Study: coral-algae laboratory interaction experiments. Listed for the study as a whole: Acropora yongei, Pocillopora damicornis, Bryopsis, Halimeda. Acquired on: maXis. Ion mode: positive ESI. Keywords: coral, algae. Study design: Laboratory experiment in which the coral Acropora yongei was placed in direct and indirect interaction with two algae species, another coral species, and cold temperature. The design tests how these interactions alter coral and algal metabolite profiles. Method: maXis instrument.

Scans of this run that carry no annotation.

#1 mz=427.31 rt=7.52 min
strong (>30%): 85.13 95.09 156.04 166.06 172.47 179.04 184.08 195.12 197.14 214.92 219.07 245.98 250.19 278.18 279.18 305.85 313.31 322.88 341.17 352.89 362.36 362.95 369.23 369.99 374.98 381.31 419.16 427.30

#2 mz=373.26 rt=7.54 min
strong (>30%): 55.10 96.16 98.97 107.08 120.09 130.09 131.08 133.10 153.05 158.08 163.15 164.09 169.10 170.31 191.96 205.11 215.04 221.04 222.12 245.11 267.16 269.05 326.20 332.25 336.87 354.89
medium (5-30%): 216.52 276.85

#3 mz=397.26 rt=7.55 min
strong (>30%): 72.28 91.36 135.10 137.06 137.14 153.13 155.08 157.10 161.10 163.11 165.14 167.05 181.12 191.47 248.98 266.08 267.16 271.90 277.91 285.17 286.18 298.60 303.18 314.58 321.88 330.85 341.19 379.32

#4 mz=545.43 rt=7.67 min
strong (>30%): 545.40
medium (5-30%): 109.10 143.09 149.10 158.41 162.14 185.11 214.12 214.93 214.96 264.58 272.68 279.62 301.05 320.87 327.15 337.23 355.16 355.22 359.88 363.19 377.98 395.49 411.52 442.98 477.16 523.48 527.34

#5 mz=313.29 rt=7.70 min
strong (>30%): 102.09 104.10 113.06 125.00 130.03 156.50 157.54 162.95 184.07 192.95 198.98 204.87 214.91 218.89 232.39 233.89 241.00 247.88 256.27 263.87 276.91 277.91 281.40 283.92 290.89 294.91 300.88 304.83

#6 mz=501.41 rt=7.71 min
strong (>30%): 501.38
medium (5-30%): 116.21 119.08 145.10 183.04 184.08 194.10 204.05 205.09 225.10 226.08 245.97 250.13 263.11 282.20 289.18 290.26 291.25 296.08 308.61 319.10 336.21 358.39 369.83 413.26 485.32 498.07 501.45

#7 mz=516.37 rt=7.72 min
strong (>30%): 176.99 473.31
medium (5-30%): 107.08 142.08 143.09 149.11 195.00 219.05 225.54 253.12 263.13 293.18 293.88 314.16 329.13 335.99 341.18 370.14 383.22 385.26 394.46 405.15 439.25 452.81 455.26 475.31 496.82 516.34

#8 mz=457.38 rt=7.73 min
strong (>30%): 457.35
medium (5-30%): 295.19 457.41
weak (<5%): 158.96 181.10 184.06 186.09 191.60 243.13 261.14 261.73 271.06 305.86 314.19 332.86 334.84 335.22 343.09 351.36 372.17 372.98 381.88 389.16 417.20 425.79 427.94 433.20 457.54

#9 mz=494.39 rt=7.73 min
strong (>30%): 322.35 323.35
medium (5-30%): 82.33 121.10 140.34 159.12 183.12 196.73 198.07 212.09 217.11 224.92 229.10 246.11 277.13 279.15 293.20 302.27 317.88 322.42 323.01 330.15 340.36 341.35 373.16 451.83 476.34 494.35

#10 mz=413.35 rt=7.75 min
strong (>30%): 367.20 413.32
medium (5-30%): 50.19 114.77 139.10 151.12 177.01 184.08 192.96 198.13 208.94 217.11 218.10 219.09 220.02 261.02 282.89 286.05 291.17 295.19 296.20 313.21 331.21 339.24 356.10 358.59 368.19 374.15

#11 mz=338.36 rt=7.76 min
strong (>30%): 96.71 98.99 109.10 114.09 128.11 139.01 139.53 158.04 162.94 165.03 166.07 175.13 183.02 195.06 195.16 195.19 209.13 211.10 224.92 236.16 267.63 276.92 283.29 291.92 293.17 294.18 311.19 322.32

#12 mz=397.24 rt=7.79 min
strong (>30%): 58.71 88.89 115.06 119.02 119.09 133.10 135.12 145.10 147.13 157.21 159.06 161.03 164.14 184.08 188.15 197.09 245.87 286.87 292.92 294.87 312.38 312.88 328.89 335.18 353.20 357.17 367.19 386.19

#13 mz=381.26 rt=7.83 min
strong (>30%): 62.08 98.98 212.92 339.40 343.20 361.22
medium (5-30%): 59.06 97.97 126.54 147.54 149.02 189.13 208.00 209.06 212.98 213.02 217.38 231.50 245.12 246.53 272.20 278.87 291.89 293.18 332.99 350.87 374.21 381.30

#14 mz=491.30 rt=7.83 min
strong (>30%): 371.23
medium (5-30%): 98.99 131.01 151.15 162.95 169.07 177.17 207.14 220.93 247.09 302.05 331.74 343.20 360.19 362.56 369.27 372.22 373.25 375.25 383.06 389.24 404.86 411.12 423.24 430.70 445.26 489.32 491.36

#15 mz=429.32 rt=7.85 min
strong (>30%): 343.19
medium (5-30%): 110.98 136.07 146.12 150.11 161.14 162.94 171.03 177.12 178.95 193.05 195.01 203.15 223.07 223.64 232.94 251.14 341.18 344.19 350.90 361.19 361.24 363.23 390.33 429.17 429.24 429.28 429.31

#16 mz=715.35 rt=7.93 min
strong (>30%): 326.16 357.25 381.14 463.23 547.28 591.27 609.29 669.32
medium (5-30%): 107.41 127.12 145.10 209.12 220.93 313.20 320.99 385.27 385.30 399.15 424.97 431.13 515.94 537.28 565.27 573.28 609.03 631.35 669.29 670.29

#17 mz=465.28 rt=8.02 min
strong (>30%): 447.24 448.24
medium (5-30%): 220.04 293.10 331.27 345.19 347.23 363.29 369.21 370.22 371.23 387.22 389.23 391.23 401.22 405.24 415.20 416.21 417.20 449.24
weak (<5%): 238.05 245.09 317.15 419.36 436.34 437.27 446.99 447.07

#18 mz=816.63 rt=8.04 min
strong (>30%): 135.00 179.14 184.07 532.56 755.56 816.57
medium (5-30%): 255.17 263.09 304.88 311.25 355.66 356.18 377.32 401.22 416.25 435.15 453.08 560.42 610.74 695.24 709.69 752.52 755.49 756.64 757.49 757.53 798.57 812.51

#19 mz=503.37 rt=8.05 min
strong (>30%): 254.05 362.60 417.20 487.59 503.34
medium (5-30%): 137.87 141.16 177.16 236.15 253.91 269.84 279.21 293.17 300.83 305.22 342.20 370.20 407.82 412.64 416.78 418.85 425.96 436.22 438.23 452.77 453.23 466.32 473.32

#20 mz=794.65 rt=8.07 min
strong (>30%): 184.07
medium (5-30%): 49.92 51.70 83.32 111.97 125.10 127.30 129.05 143.87 145.78 149.80 166.06 185.08 237.09 263.19 333.25 383.27 411.25 431.30 488.64 601.35 609.06 640.75 700.68 712.65 794.60 794.60 794.61

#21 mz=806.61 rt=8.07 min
strong (>30%): 184.07
medium (5-30%): 71.43 81.31 94.44 117.90 185.08 186.08 213.13 253.13 257.19 366.28 383.25 402.91 410.28 430.84 445.13 464.35 541.27 586.75 588.23 609.76 675.27 681.14 700.39 701.03 804.54 804.65 806.56

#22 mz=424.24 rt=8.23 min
strong (>30%): 328.09 341.17 355.15 367.20
medium (5-30%): 79.98 121.10 127.04 129.07 141.07 163.36 181.11 206.10 214.92 221.92 240.91 261.07 284.27 285.13 285.22 287.63 288.93 314.17 319.16 333.23 356.16 356.19 386.54 390.15

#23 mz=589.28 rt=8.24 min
strong (>30%): 589.25
medium (5-30%): 130.68 174.10 184.07 184.12 309.88 316.18 368.18 403.17 403.22 404.30 414.11 418.39 427.22 430.81 456.24 484.81 510.38 516.24 523.17 527.02 531.26 545.23 545.75 565.47 586.42 587.21 587.60

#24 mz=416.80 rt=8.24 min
strong (>30%): 55.09 136.05 268.65 292.91 328.06 330.85 332.84 369.20 370.22 371.39 383.03 414.42 415.28
medium (5-30%): 164.59 207.06 220.97 234.12 253.05 266.62 313.21 339.20 341.18 351.14 355.17 367.17 368.92 370.86 398.30

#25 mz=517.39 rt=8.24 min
strong (>30%): 198.08 326.89 329.07 384.83 515.33 517.36 517.44
medium (5-30%): 47.78 98.11 102.67 102.96 135.12 183.12 199.12 239.10 253.22 281.05 292.20 295.10 382.91 396.85 414.23 442.48 443.49 463.21 506.37 511.98 514.41

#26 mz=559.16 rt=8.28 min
strong (>30%): 559.13
medium (5-30%): 109.10 132.10 203.17 272.89 288.93 294.67 295.20 301.21 329.72 331.20 351.14 375.21 389.31 400.12 414.84 419.32 425.15 434.75 465.36 477.12 483.23 487.82 493.14 513.00 543.10 552.52 557.36

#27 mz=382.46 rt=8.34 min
strong (>30%): 382.44
medium (5-30%): 109.11 120.09 121.06 149.06 158.19 173.14 186.61 219.07 225.84 228.67 260.35 263.15 273.89 285.57 292.17 295.20 295.24 296.20 308.86 313.21 319.27 336.22 339.05 356.24 360.05 371.24 382.20

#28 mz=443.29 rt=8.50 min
strong (>30%): 323.23 341.24
medium (5-30%): 102.84 103.02 104.10 112.99 121.06 122.11 131.00 152.05 161.02 181.02 189.01 216.08 286.59 309.14 322.32 324.23 324.70 325.24 337.74 341.32 342.24 343.24 359.25 376.82 405.23 441.34

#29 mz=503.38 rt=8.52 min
strong (>30%): 503.35
medium (5-30%): 82.82 101.02 123.08 128.04 149.10 149.54 170.99 193.16 211.56 213.05 228.55 290.64 315.16 317.18 320.85 323.23 324.22 324.86 341.19 342.18 343.16 345.16 420.82 464.35 471.36 486.33 503.49

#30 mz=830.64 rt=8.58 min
strong (>30%): 184.08
medium (5-30%): 93.46 125.01 138.72 146.26 308.90 350.88 376.61 384.83 432.29 460.80 492.86 570.21 620.42 645.51 657.12 703.10 703.78 712.10 712.24 741.43 765.58 779.96 794.55 827.55 828.56 830.58 830.67

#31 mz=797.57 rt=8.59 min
strong (>30%): 184.07
medium (5-30%): 70.88 79.32 81.15 123.08 175.15 183.12 184.11 185.08 187.08 189.16 223.15 313.00 333.23 333.28 359.26 385.24 431.31 441.28 526.87 567.40 635.51 679.64 727.54 730.53 793.55 794.59 795.62

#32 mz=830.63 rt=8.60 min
strong (>30%): 184.07
medium (5-30%): 63.73 104.10 165.97 166.07 183.54 185.08 252.52 261.21 288.93 317.68 333.22 360.83 362.93 389.15 419.29 423.24 425.37 444.15 468.34 499.26 499.30 645.50 676.50 700.63 769.48 830.40 830.58

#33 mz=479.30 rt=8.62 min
strong (>30%): 209.07 400.85 479.26
medium (5-30%): 99.08 144.11 175.18 184.99 185.13 185.89 253.06 308.33 321.20 323.12 331.22 333.37 336.85 340.85 341.21 342.18 365.22 369.24 374.25 387.84 391.22 431.63 453.21 477.48 479.36

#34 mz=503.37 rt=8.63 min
strong (>30%): 352.88 503.35
medium (5-30%): 134.39 168.07 191.11 191.61 193.88 205.19 213.18 222.90 291.14 300.89 302.88 309.21 322.85 324.34 325.33 351.15 359.25 368.81 371.27 374.18 374.84 415.11 471.30 493.39 501.37 503.44

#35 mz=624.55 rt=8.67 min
strong (>30%): 624.52
medium (5-30%): 107.08 109.07 109.10 165.17 177.12 179.08 187.15 195.18 203.15 205.14 217.01 220.17 235.14 255.02 263.13 263.16 288.93 288.97 309.21 355.11 418.76 487.27 545.30 546.35 600.75 606.29 622.40

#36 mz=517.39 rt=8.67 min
strong (>30%): 104.96 236.14 236.98 254.89 262.18 342.20 386.79 388.82 441.27 448.27 464.74 475.11 517.37
medium (5-30%): 157.13 169.11 232.56 243.01 284.26 314.27 331.22 342.83 346.27 354.12 362.91 364.85 406.60 466.26 475.82

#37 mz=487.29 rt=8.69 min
strong (>30%): 243.23 244.24 315.16 316.17 317.17 324.23 341.17 348.14 349.15 349.66 465.66 471.13 487.36
medium (5-30%): 93.10 161.38 166.07 211.09 221.04 261.27 335.27 342.18 352.14 378.09 402.76 424.83 473.41 487.26 487.42

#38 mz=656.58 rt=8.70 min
strong (>30%): 506.78 654.53 656.54
medium (5-30%): 109.10 111.12 145.04 168.77 169.16 204.11 246.08 284.24 330.90 341.20 358.32 372.28 377.17 418.81 461.81 463.51 465.35 494.60 574.79 585.41 588.75 602.95 605.45 653.35 653.42

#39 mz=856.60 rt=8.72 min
strong (>30%): 729.48 788.54 789.55 789.58 790.53 791.58 852.57
medium (5-30%): 93.38 104.11 147.00 165.12 184.07 393.97 404.33 411.17 470.33 560.82 570.87 572.53 577.20 605.58 647.46 671.48 710.18 719.18 730.46 791.54 808.42

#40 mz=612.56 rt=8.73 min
strong (>30%): 297.21 612.52
medium (5-30%): 73.30 111.12 173.13 186.14 191.39 196.17 203.14 230.94 240.24 255.15 257.24 258.26 267.23 272.19 276.60 297.26 298.21 311.25 341.29 384.87 402.77 427.32 453.31 493.39 610.49 612.64

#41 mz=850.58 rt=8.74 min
strong (>30%): 184.07 283.18 549.21 549.26 550.28 788.52 788.56 791.50 847.67 850.52
medium (5-30%): 170.12 392.22 475.08 522.83 619.85 645.47 664.15 672.77 735.69 739.66 772.67 775.63 783.17 789.54 792.49 804.74 807.72 850.64

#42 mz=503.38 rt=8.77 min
strong (>30%): 471.30 503.34
medium (5-30%): 46.62 46.75 119.09 182.08 189.11 201.05 227.09 235.06 266.17 276.12 282.19 283.20 299.03 300.88 322.88 324.54 414.84 437.29 461.26 467.31 471.33 485.33 486.32 487.33 492.68 501.37

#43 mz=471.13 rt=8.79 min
strong (>30%): 116.05 172.12 188.11 342.19
medium (5-30%): 96.80 99.76 110.03 126.53 129.99 135.00 139.04 162.51 173.12 179.11 187.03 208.07 253.61 256.09 268.07 272.61 275.07 286.03 346.09 349.18 368.84 369.23 387.14 471.38

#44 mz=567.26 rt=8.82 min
strong (>30%): 158.96 184.07 226.96 260.66 322.88 341.17 343.18 344.15 359.20 367.21 384.83 408.32 410.66 449.61 464.32 464.36 465.36 471.07 521.21 523.21 524.24 526.33 540.50 549.21 567.21 567.24
medium (5-30%): 435.84 508.28

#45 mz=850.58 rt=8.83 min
strong (>30%): 464.36 547.74 669.74 788.56 790.58 850.53
medium (5-30%): 100.31 184.07 433.22 449.34 460.86 472.11 569.36 570.84 670.53 676.73 685.48 686.48 706.25 729.48 735.68 738.63 748.12 788.68 789.40 789.53 807.98 816.50

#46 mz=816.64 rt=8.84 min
strong (>30%): 104.11 146.99 184.07 369.18 612.55 659.57 757.46 798.55 814.56 816.58 816.58 816.72
medium (5-30%): 185.08 439.15 443.27 488.29 563.81 611.45 616.76 633.51 635.53 672.20 699.16 756.49 758.53 816.33 816.40 816.48

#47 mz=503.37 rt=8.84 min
strong (>30%): 89.11 125.09 128.96 193.05 275.09 300.87 300.90 302.90 322.86 329.12 343.20 352.90 401.19 405.31 423.82 446.27 459.30 464.33 471.32 501.46 503.27 503.34
medium (5-30%): 195.18 319.15 322.93 341.19 396.32 472.36

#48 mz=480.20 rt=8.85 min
strong (>30%): 301.19 439.14 441.14
medium (5-30%): 49.33 74.90 166.87 187.05 201.23 217.11 218.89 220.89 228.88 230.88 231.88 259.14 271.16 280.30 302.19 302.21 303.19 316.13 327.02 395.09 397.09 413.11 439.50 440.14 442.15

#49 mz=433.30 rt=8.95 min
strong (>30%): 111.51 121.11 140.13 158.96 159.00 169.03 206.16 210.15 241.10 262.22 277.08 289.15 300.88 301.11 302.90 307.29 317.88 322.87 323.22 325.27 332.18 334.16 341.21 353.26 375.20 415.34 431.32 433.46

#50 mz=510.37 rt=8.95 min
strong (>30%): 510.35
medium (5-30%): 102.06 107.05 136.12 153.06 172.11 216.91 271.32 285.28 323.23 331.26 341.23 356.08 380.86 414.50 446.86 457.13 464.29 470.40 471.10 493.37 507.30 508.53 510.01 510.21 510.29 510.43 510.55

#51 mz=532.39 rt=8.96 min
strong (>30%): 175.10 220.13 226.95 235.14 258.16 283.14 324.27 328.87 329.25 330.91 341.17 341.22 363.00 364.27 366.75 381.73 387.25 392.29 394.77 403.79 417.29 423.23 466.22 467.06 517.27 530.24 530.53 532.38
